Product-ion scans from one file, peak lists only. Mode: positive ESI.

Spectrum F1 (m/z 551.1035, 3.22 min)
mz,intensity
551.1034,100

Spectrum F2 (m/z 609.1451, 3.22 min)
mz,intensity
609.1452,100

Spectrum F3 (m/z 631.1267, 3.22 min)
mz,intensity
631.1268,100

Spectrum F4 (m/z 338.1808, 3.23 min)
mz,intensity
338.1808,100

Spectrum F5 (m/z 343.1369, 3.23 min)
mz,intensity
341.1381,4
343.1365,100

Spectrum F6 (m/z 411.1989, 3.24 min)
mz,intensity
411.1989,100

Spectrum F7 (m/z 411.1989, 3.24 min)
mz,intensity
134.8758,2
163.0091,2
194.8937,3
201.8689,2
220.0371,2
250.2889,2
411.1992,100

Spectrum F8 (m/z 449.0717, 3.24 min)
mz,intensity
449.0712,100

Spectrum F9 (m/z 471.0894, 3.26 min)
mz,intensity
471.0894,100

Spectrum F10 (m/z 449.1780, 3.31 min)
mz,intensity
449.1783,100

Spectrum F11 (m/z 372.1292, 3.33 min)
mz,intensity
372.1293,100

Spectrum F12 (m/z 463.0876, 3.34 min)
mz,intensity
463.0877,100

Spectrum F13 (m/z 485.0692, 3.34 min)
mz,intensity
485.0691,100

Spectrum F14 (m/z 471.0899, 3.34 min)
mz,intensity
471.0899,100

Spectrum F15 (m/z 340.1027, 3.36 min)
mz,intensity
340.1027,100

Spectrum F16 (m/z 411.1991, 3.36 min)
mz,intensity
411.1990,100

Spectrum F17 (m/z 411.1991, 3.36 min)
mz,intensity
74.1890,1
96.8349,2
157.1767,1
411.1990,100

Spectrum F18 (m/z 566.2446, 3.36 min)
mz,intensity
566.2444,100

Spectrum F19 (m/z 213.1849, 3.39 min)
mz,intensity
213.1849,100

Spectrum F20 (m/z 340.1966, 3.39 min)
mz,intensity
340.1967,100

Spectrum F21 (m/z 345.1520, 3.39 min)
mz,intensity
345.1520,100

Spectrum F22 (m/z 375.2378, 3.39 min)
mz,intensity
375.2378,100

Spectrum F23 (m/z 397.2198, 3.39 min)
mz,intensity
397.2198,100

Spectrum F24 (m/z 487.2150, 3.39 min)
mz,intensity
487.2151,100

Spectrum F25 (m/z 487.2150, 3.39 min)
mz,intensity
50.9027,4
107.0843,4
114.9273,4
171.1862,4
188.8564,4
319.8266,5
349.6722,5
487.2150,100

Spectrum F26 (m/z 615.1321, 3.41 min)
mz,intensity
615.1321,100

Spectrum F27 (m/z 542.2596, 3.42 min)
mz,intensity
542.2596,100

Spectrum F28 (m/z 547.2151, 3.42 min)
mz,intensity
547.2152,100

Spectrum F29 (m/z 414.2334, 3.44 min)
mz,intensity
414.2335,100

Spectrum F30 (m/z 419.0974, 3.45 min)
mz,intensity
419.0975,100

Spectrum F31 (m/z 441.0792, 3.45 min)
mz,intensity
441.0792,100

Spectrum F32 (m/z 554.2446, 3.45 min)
mz,intensity
554.2445,100

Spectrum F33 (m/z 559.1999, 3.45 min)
mz,intensity
559.1998,100

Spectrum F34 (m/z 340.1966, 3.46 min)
mz,intensity
340.1965,100

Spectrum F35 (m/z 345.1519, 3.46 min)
mz,intensity
345.1519,100

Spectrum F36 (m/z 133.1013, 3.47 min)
mz,intensity
133.1013,100

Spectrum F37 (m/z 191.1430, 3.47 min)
mz,intensity
191.1430,100

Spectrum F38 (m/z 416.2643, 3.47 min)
mz,intensity
416.2643,100

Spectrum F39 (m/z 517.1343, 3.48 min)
mz,intensity
517.1342,100

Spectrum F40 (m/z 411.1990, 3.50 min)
mz,intensity
411.1989,100

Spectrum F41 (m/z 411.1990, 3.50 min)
mz,intensity
62.0686,2
72.0064,2
76.9528,2
81.0482,2
86.9863,2
152.8647,2
179.2236,2
203.0527,5
217.9435,2
240.2162,2
381.1891,18
411.1991,100

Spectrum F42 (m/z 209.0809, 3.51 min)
mz,intensity
209.0809,100

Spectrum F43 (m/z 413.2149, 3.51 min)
mz,intensity
413.2147,100

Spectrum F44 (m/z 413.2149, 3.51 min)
mz,intensity
72.5817,5
72.5856,6
96.8347,14
146.4951,3
235.3824,2
399.8737,3
413.2149,100

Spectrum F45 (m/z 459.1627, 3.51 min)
mz,intensity
459.1626,100

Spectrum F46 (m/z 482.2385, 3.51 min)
mz,intensity
482.2385,100

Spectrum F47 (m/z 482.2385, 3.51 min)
mz,intensity
72.0148,31
209.0809,100
332.0993,27
398.0372,27

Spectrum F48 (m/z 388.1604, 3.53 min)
mz,intensity
388.1603,100

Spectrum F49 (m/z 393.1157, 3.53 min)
mz,intensity
393.1156,100

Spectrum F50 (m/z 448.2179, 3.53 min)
mz,intensity
448.2179,100

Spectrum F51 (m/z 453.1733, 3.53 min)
mz,intensity
453.1733,100

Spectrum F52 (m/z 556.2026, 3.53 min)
mz,intensity
556.2025,100

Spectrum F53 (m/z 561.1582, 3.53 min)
mz,intensity
561.1581,100

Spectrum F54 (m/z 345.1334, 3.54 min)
mz,intensity
345.1333,100

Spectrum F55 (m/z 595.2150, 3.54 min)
mz,intensity
595.2149,100

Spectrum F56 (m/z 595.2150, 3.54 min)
mz,intensity
115.9647,4
131.8330,4
150.9673,4
152.1050,4
241.2889,4
368.1220,12
398.1338,10
595.2151,100

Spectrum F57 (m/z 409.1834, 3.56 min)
mz,intensity
409.1834,100

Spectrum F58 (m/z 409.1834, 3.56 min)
mz,intensity
247.1308,2
409.1833,100

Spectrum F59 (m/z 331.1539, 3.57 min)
mz,intensity
331.1538,100

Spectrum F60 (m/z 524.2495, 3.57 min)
mz,intensity
524.2495,100

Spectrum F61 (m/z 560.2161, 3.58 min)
mz,intensity
560.2162,100

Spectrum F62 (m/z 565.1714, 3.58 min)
mz,intensity
565.1715,100

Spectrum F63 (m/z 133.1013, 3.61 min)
mz,intensity
133.1013,100

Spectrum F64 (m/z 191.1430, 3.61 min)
mz,intensity
191.1430,100

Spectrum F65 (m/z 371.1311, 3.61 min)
mz,intensity
371.1313,100

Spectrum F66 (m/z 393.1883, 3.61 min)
mz,intensity
393.1884,100

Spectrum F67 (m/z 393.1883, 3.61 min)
mz,intensity
73.9042,1
203.0530,1
393.1883,100

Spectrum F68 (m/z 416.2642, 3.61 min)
mz,intensity
416.2642,100

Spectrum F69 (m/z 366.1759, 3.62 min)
mz,intensity
366.1758,100

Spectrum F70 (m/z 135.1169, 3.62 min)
mz,intensity
135.1169,100

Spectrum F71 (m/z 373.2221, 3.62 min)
mz,intensity
373.2222,100

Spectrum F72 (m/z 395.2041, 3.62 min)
mz,intensity
395.2042,100

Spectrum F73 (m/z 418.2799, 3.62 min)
mz,intensity
418.2800,100

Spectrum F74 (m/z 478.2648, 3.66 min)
mz,intensity
478.2648,100
